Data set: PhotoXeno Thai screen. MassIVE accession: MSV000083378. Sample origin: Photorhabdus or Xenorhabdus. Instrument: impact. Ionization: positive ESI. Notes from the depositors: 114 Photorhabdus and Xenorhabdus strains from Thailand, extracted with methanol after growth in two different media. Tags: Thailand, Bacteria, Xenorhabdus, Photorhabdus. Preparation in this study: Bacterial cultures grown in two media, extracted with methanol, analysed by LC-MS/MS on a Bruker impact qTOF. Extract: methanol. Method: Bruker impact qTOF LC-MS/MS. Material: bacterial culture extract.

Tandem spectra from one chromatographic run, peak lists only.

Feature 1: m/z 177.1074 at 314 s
mz:101.002 int:2610
mz:103.053 int:5366
mz:104.056 int:1493
mz:115.054 int:1815
mz:117.067 int:1891
mz:120.080 int:3496
mz:125.010 int:1682
mz:128.061 int:3554
mz:129.069 int:1417
mz:130.064 int:9999

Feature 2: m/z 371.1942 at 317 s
mz:99.042 int:7704
mz:111.044 int:4563
mz:120.081 int:6948
mz:129.101 int:4228
mz:133.086 int:9999
mz:160.046 int:3564
mz:177.112 int:3928
mz:229.153 int:3503
mz:347.167 int:5258
mz:371.196 int:3686

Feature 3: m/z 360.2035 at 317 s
mz:99.042 int:1726
mz:120.079 int:1340
mz:122.063 int:2058
mz:133.086 int:9999
mz:144.077 int:5301
mz:166.090 int:3486
mz:177.112 int:4186
mz:188.103 int:1821
mz:220.088 int:1898
mz:327.096 int:3000

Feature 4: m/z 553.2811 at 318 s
mz:104.049 int:2012
mz:120.080 int:7929
mz:129.102 int:3188
mz:130.064 int:3361
mz:159.092 int:3073
mz:185.167 int:1723
mz:274.118 int:2241
mz:302.148 int:4511
mz:327.200 int:2069
mz:553.282 int:9999

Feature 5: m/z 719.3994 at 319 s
mz:120.080 int:1817
mz:129.102 int:731
mz:133.086 int:961
mz:201.123 int:1693
mz:219.151 int:920
mz:229.117 int:784
mz:362.171 int:1473
mz:441.295 int:1797
mz:717.367 int:9999
mz:717.477 int:721

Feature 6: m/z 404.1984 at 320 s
mz:99.043 int:83
mz:133.085 int:240
mz:177.114 int:106
mz:230.112 int:105
mz:252.127 int:74
mz:305.158 int:79
mz:393.209 int:228
mz:401.193 int:678
mz:401.694 int:341
mz:404.202 int:9999

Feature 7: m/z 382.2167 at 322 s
mz:99.043 int:3081
mz:100.050 int:1359
mz:111.043 int:2673
mz:122.064 int:4055
mz:131.069 int:1587
mz:133.085 int:9999
mz:144.077 int:4360
mz:155.070 int:2627
mz:166.091 int:1921
mz:177.112 int:3659

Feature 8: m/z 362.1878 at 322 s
mz:102.066 int:6284
mz:111.072 int:482
mz:124.080 int:3398
mz:133.085 int:9999
mz:146.093 int:1037
mz:155.099 int:1694
mz:177.113 int:1755
mz:220.090 int:605
mz:221.139 int:670
mz:362.192 int:1194

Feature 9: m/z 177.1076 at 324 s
mz:97.994 int:3493
mz:101.002 int:3383
mz:103.054 int:6430
mz:106.998 int:2715
mz:116.003 int:2342
mz:117.069 int:2119
mz:120.079 int:9999
mz:121.071 int:1970
mz:128.063 int:5722
mz:129.068 int:2044

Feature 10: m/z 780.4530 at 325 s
mz:113.060 int:9120
mz:129.101 int:7719
mz:132.079 int:6840
mz:133.084 int:7543
mz:177.113 int:9999
mz:211.144 int:6489
mz:245.113 int:9472
mz:327.226 int:6664
mz:342.164 int:9999
mz:447.265 int:9296

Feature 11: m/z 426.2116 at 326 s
mz:99.042 int:116
mz:133.085 int:238
mz:185.129 int:196
mz:230.113 int:103
mz:245.186 int:177
mz:252.126 int:114
mz:415.225 int:134
mz:423.208 int:490
mz:423.710 int:255
mz:426.215 int:9999

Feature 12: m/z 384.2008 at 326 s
mz:133.085 int:489
mz:136.973 int:776
mz:144.077 int:428
mz:214.988 int:368
mz:248.971 int:415
mz:303.101 int:322
mz:308.976 int:712
mz:381.197 int:780
mz:381.699 int:494
mz:384.205 int:9999

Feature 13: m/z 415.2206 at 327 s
mz:99.043 int:3662
mz:111.043 int:3706
mz:133.085 int:9999
mz:144.076 int:2556
mz:149.022 int:3825
mz:166.090 int:2406
mz:177.113 int:2531
mz:186.087 int:2099
mz:230.113 int:2881
mz:391.194 int:2444

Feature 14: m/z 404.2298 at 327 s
mz:99.043 int:2450
mz:100.050 int:1145
mz:111.043 int:2917
mz:122.064 int:3132
mz:129.054 int:1139
mz:133.085 int:9999
mz:144.077 int:3230
mz:155.070 int:1265
mz:166.091 int:1867
mz:177.112 int:2712

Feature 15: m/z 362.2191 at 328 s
mz:102.066 int:3283
mz:129.101 int:2214
mz:133.085 int:3845
mz:134.956 int:2457
mz:170.060 int:7470
mz:171.064 int:2068
mz:205.100 int:2895
mz:215.082 int:2408
mz:220.088 int:9999
mz:235.113 int:2263

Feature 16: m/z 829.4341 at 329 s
mz:133.086 int:888
mz:159.088 int:420
mz:177.113 int:381
mz:301.148 int:309
mz:305.161 int:373
mz:441.303 int:357
mz:518.054 int:349
mz:543.275 int:309
mz:643.710 int:309
mz:829.438 int:9999

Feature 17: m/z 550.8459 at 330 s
mz:120.081 int:9228
mz:136.075 int:8412
mz:159.090 int:5385
mz:171.112 int:4663
mz:191.119 int:4711
mz:245.122 int:4326
mz:249.122 int:5288
mz:261.160 int:6777
mz:368.163 int:4326
mz:548.342 int:9999

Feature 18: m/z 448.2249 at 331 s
mz:99.042 int:93
mz:133.085 int:223
mz:177.112 int:96
mz:252.127 int:109
mz:296.153 int:95
mz:437.239 int:267
mz:437.737 int:92
mz:445.221 int:339
mz:445.723 int:186
mz:448.228 int:9999

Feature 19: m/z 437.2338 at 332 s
mz:99.043 int:2688
mz:111.043 int:4755
mz:133.085 int:9999
mz:144.077 int:3188
mz:166.090 int:2759
mz:177.112 int:2162
mz:252.127 int:2452
mz:274.141 int:1797
mz:391.193 int:1871
mz:437.235 int:2759

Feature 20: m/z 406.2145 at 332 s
mz:102.066 int:350
mz:124.080 int:693
mz:133.085 int:1952
mz:144.077 int:324
mz:166.090 int:269
mz:177.112 int:627
mz:188.104 int:293
mz:403.210 int:710
mz:403.711 int:449
mz:406.218 int:9999

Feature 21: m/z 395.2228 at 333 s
mz:102.066 int:2573
mz:120.081 int:3340
mz:133.085 int:9691
mz:144.077 int:9999
mz:149.025 int:1618
mz:155.097 int:1567
mz:166.090 int:3867
mz:177.114 int:3747
mz:188.103 int:3679
mz:210.114 int:1550

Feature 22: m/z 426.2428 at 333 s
mz:99.043 int:1015
mz:111.043 int:1344
mz:122.064 int:2256
mz:133.085 int:9999
mz:144.077 int:3881
mz:166.091 int:3659
mz:177.113 int:2763
mz:188.103 int:2240
mz:210.117 int:973
mz:219.124 int:1103

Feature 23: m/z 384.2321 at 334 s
mz:102.066 int:3093
mz:124.079 int:1531
mz:133.084 int:6987
mz:136.974 int:9999
mz:177.111 int:2822
mz:214.988 int:4384
mz:230.962 int:3269
mz:248.973 int:3715
mz:303.098 int:2376
mz:308.976 int:4592

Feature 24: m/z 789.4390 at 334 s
mz:102.055 int:2595
mz:133.085 int:3347
mz:177.112 int:2844
mz:181.098 int:2259
mz:183.147 int:2468
mz:215.141 int:2175
mz:487.723 int:2468
mz:526.044 int:2218
mz:785.409 int:4519
mz:789.444 int:9999

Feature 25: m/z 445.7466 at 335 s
mz:99.043 int:3928
mz:102.065 int:3083
mz:111.043 int:5737
mz:120.080 int:4721
mz:122.065 int:4360
mz:125.060 int:3469
mz:131.068 int:3711
mz:133.086 int:9999
mz:144.076 int:4553
mz:155.070 int:3059

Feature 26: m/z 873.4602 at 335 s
mz:229.154 int:1350
mz:230.115 int:1158
mz:411.157 int:1543
mz:441.294 int:1511
mz:455.314 int:1832
mz:467.097 int:1254
mz:484.165 int:1254
mz:545.441 int:1350
mz:635.251 int:1479
mz:873.461 int:9999

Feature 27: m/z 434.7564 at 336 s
mz:120.080 int:9999
mz:132.100 int:1948
mz:138.032 int:1842
mz:149.022 int:1750
mz:160.047 int:1431
mz:181.049 int:1795
mz:185.130 int:1826
mz:204.072 int:2162
mz:205.099 int:1734
mz:219.148 int:3242

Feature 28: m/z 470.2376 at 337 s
mz:111.044 int:112
mz:133.085 int:196
mz:229.155 int:106
mz:230.113 int:100
mz:252.128 int:106
mz:296.153 int:88
mz:459.249 int:157
mz:467.232 int:234
mz:467.733 int:103
mz:470.241 int:9999

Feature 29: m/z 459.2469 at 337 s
mz:99.042 int:3000
mz:111.042 int:3786
mz:133.085 int:9999
mz:144.076 int:4978
mz:177.112 int:3850
mz:185.165 int:3308
mz:199.180 int:3015
mz:227.176 int:3208
mz:231.171 int:3764
mz:274.140 int:3156

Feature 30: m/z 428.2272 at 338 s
mz:102.066 int:2296
mz:111.072 int:399
mz:124.080 int:1463
mz:133.085 int:5034
mz:147.111 int:404
mz:155.099 int:1127
mz:177.112 int:1963
mz:221.138 int:582
mz:425.222 int:586
mz:428.231 int:9999

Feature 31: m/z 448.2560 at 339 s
mz:111.043 int:1035
mz:122.064 int:1488
mz:133.085 int:9999
mz:144.077 int:6035
mz:166.090 int:4177
mz:177.112 int:3867
mz:188.104 int:3564
mz:210.116 int:2416
mz:232.129 int:2252
mz:439.252 int:1914

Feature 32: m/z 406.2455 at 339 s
mz:102.066 int:6064
mz:124.080 int:3059
mz:129.101 int:2131
mz:133.085 int:9999
mz:134.978 int:2376
mz:155.098 int:2815
mz:171.113 int:2240
mz:177.112 int:4152
mz:246.932 int:2486
mz:400.200 int:2186

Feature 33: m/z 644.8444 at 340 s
mz:121.081 int:3850
mz:173.129 int:4558
mz:201.124 int:4912
mz:227.176 int:5087
mz:340.260 int:5927
mz:385.190 int:5307
mz:386.193 int:3715
mz:403.200 int:6723
mz:516.286 int:6679
mz:644.844 int:9999

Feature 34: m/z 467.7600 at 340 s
mz:99.043 int:1159
mz:111.043 int:2201
mz:120.079 int:1573
mz:122.063 int:1716
mz:133.085 int:9999
mz:144.078 int:1261
mz:155.070 int:1450
mz:166.091 int:1210
mz:177.113 int:2160
mz:219.122 int:1379

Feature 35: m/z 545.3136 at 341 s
mz:120.080 int:9999
mz:121.084 int:2754
mz:133.086 int:5219
mz:150.057 int:2934
mz:157.133 int:2717
mz:159.090 int:2717
mz:171.114 int:3008
mz:199.142 int:4672
mz:227.173 int:3696
mz:298.211 int:4311

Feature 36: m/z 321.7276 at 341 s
mz:105.069 int:1860
mz:120.079 int:3952
mz:130.065 int:1680
mz:132.080 int:3049
mz:137.921 int:2376
mz:152.946 int:9999
mz:153.891 int:1886
mz:162.973 int:3410
mz:169.075 int:1705
mz:182.119 int:2015

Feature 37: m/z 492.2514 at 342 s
mz:133.085 int:296
mz:186.088 int:140
mz:229.155 int:161
mz:263.143 int:119
mz:296.152 int:121
mz:481.264 int:405
mz:489.247 int:350
mz:489.750 int:215
mz:489.773 int:155
mz:492.255 int:9999

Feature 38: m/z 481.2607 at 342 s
mz:99.044 int:2741
mz:111.043 int:3098
mz:120.079 int:3227
mz:133.085 int:9999
mz:144.076 int:2590
mz:166.089 int:2722
mz:177.111 int:3086
mz:213.159 int:3632
mz:233.165 int:3928
mz:481.259 int:4179

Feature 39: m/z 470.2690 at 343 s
mz:122.064 int:1875
mz:133.085 int:9999
mz:144.076 int:3801
mz:166.090 int:3552
mz:177.112 int:5029
mz:188.103 int:2663
mz:210.115 int:2112
mz:221.138 int:1268
mz:232.132 int:1110
mz:461.267 int:2081

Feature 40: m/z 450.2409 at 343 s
mz:102.066 int:5039
mz:111.072 int:672
mz:124.080 int:3449
mz:133.085 int:9999
mz:146.093 int:1149
mz:155.098 int:2671
mz:177.112 int:4565
mz:199.125 int:1223
mz:221.138 int:1311
mz:450.244 int:2208

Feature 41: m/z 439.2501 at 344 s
mz:120.080 int:7299
mz:133.085 int:6230
mz:136.075 int:9999
mz:144.075 int:3442
mz:166.089 int:5727
mz:177.109 int:2344
mz:188.103 int:2254
mz:210.116 int:2107
mz:221.138 int:2107
mz:271.040 int:2374

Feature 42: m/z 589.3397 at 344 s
mz:111.043 int:1301
mz:131.070 int:756
mz:133.085 int:9999
mz:177.112 int:4135
mz:199.096 int:1131
mz:239.147 int:1471
mz:243.124 int:1051
mz:283.175 int:1024
mz:287.148 int:1225
mz:371.225 int:894

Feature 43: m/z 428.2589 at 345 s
mz:120.080 int:2351
mz:121.085 int:1442
mz:133.085 int:9999
mz:177.113 int:3198
mz:180.073 int:1442
mz:186.014 int:1723
mz:219.125 int:1599
mz:371.263 int:1442
mz:378.227 int:1817
mz:426.206 int:1505

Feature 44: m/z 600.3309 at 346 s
mz:120.080 int:3506
mz:133.085 int:9999
mz:166.089 int:3264
mz:177.110 int:7455
mz:280.129 int:3059
mz:287.146 int:3059
mz:481.259 int:4982
mz:596.329 int:3195
mz:597.326 int:4812
mz:600.333 int:7695

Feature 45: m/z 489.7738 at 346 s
mz:102.065 int:1286
mz:111.044 int:1705
mz:120.080 int:4226
mz:122.065 int:1758
mz:133.085 int:9999
mz:144.078 int:1817
mz:177.113 int:1892
mz:199.181 int:3015
mz:227.175 int:1743
mz:265.156 int:1406

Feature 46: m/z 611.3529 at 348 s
mz:133.085 int:9999
mz:155.070 int:772
mz:177.113 int:3332
mz:221.138 int:879
mz:227.174 int:847
mz:239.149 int:1446
mz:283.175 int:892
mz:287.146 int:904
mz:327.202 int:718
mz:340.259 int:749

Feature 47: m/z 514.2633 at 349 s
mz:111.043 int:1310
mz:113.059 int:769
mz:133.085 int:5595
mz:143.117 int:1439
mz:171.113 int:1393
mz:177.112 int:1434
mz:213.160 int:795
mz:371.266 int:5571
mz:371.768 int:3117
mz:514.267 int:9999

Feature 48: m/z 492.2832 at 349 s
mz:133.085 int:9999
mz:144.076 int:7538
mz:166.089 int:6069
mz:177.112 int:4538
mz:188.103 int:4438
mz:210.116 int:3083
mz:227.175 int:4177
mz:263.140 int:2849
mz:483.279 int:4875
mz:483.780 int:2871

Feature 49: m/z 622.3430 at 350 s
mz:133.086 int:7406
mz:177.113 int:3576
mz:215.140 int:3593
mz:223.107 int:2208
mz:227.175 int:4890
mz:298.213 int:9999
mz:393.211 int:2335
mz:397.281 int:3213
mz:619.382 int:3869
mz:622.344 int:5727

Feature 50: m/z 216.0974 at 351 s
mz:115.054 int:3349
mz:121.100 int:1567
mz:134.956 int:3896
mz:165.070 int:2328
mz:189.071 int:1283
mz:190.080 int:1496
mz:191.084 int:9999
mz:192.091 int:3112
mz:193.095 int:1140
mz:203.088 int:1378

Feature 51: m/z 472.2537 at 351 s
mz:102.066 int:1957
mz:124.079 int:2285
mz:133.085 int:9999
mz:146.093 int:1752
mz:155.098 int:2827
mz:177.112 int:4340
mz:199.125 int:1854
mz:221.139 int:1686
mz:243.151 int:734
mz:472.251 int:932

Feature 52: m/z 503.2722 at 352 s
mz:124.080 int:1131
mz:133.085 int:9999
mz:144.076 int:7973
mz:166.090 int:6616
mz:177.112 int:5449
mz:188.103 int:4311
mz:210.116 int:3364
mz:221.138 int:1568
mz:232.130 int:2057
mz:254.142 int:1765

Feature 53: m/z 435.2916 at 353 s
mz:143.117 int:6962
mz:171.113 int:5717
mz:185.165 int:1857
mz:213.160 int:2164
mz:257.160 int:1211
mz:258.143 int:1571
mz:270.181 int:2170
mz:275.171 int:2261
mz:388.255 int:2189
mz:435.295 int:9999

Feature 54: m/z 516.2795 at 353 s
mz:133.085 int:423
mz:144.076 int:325
mz:166.090 int:307
mz:177.113 int:202
mz:188.103 int:242
mz:210.116 int:161
mz:505.293 int:274
mz:513.274 int:237
mz:514.270 int:144
mz:516.283 int:9999

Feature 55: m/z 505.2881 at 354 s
mz:133.085 int:9999
mz:144.076 int:7255
mz:166.090 int:6957
mz:177.112 int:4267
mz:188.103 int:5253
mz:210.116 int:3239
mz:221.138 int:1616
mz:232.129 int:2656
mz:254.142 int:1227
mz:505.292 int:1366

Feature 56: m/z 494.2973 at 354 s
mz:102.066 int:3213
mz:124.079 int:3164
mz:133.085 int:9999
mz:146.093 int:1372
mz:155.099 int:3789
mz:177.112 int:5956
mz:199.125 int:1948
mz:221.138 int:2929
mz:243.152 int:986
mz:265.164 int:846

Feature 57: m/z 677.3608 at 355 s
mz:111.042 int:406
mz:131.069 int:512
mz:133.085 int:5663
mz:134.089 int:452
mz:155.070 int:457
mz:177.112 int:2253
mz:221.138 int:428
mz:287.149 int:448
mz:674.355 int:482
mz:677.365 int:9999

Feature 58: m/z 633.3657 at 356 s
mz:120.079 int:2013
mz:133.085 int:9999
mz:177.112 int:1897
mz:221.137 int:1814
mz:283.174 int:1265
mz:388.255 int:1198
mz:435.795 int:1598
mz:593.834 int:2396
mz:614.274 int:1131
mz:622.349 int:1131

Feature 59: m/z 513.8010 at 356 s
mz:102.066 int:3864
mz:124.080 int:2600
mz:133.085 int:9999
mz:146.093 int:1176
mz:155.098 int:2976
mz:177.112 int:5449
mz:199.126 int:1598
mz:221.138 int:1930
mz:243.151 int:1070
mz:265.164 int:657

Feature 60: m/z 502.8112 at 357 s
mz:133.087 int:9999
mz:144.075 int:5559
mz:155.098 int:1913
mz:166.090 int:4089
mz:177.113 int:3361
mz:188.103 int:3428
mz:199.126 int:1889
mz:221.140 int:2374
mz:437.234 int:1913
mz:501.262 int:8329
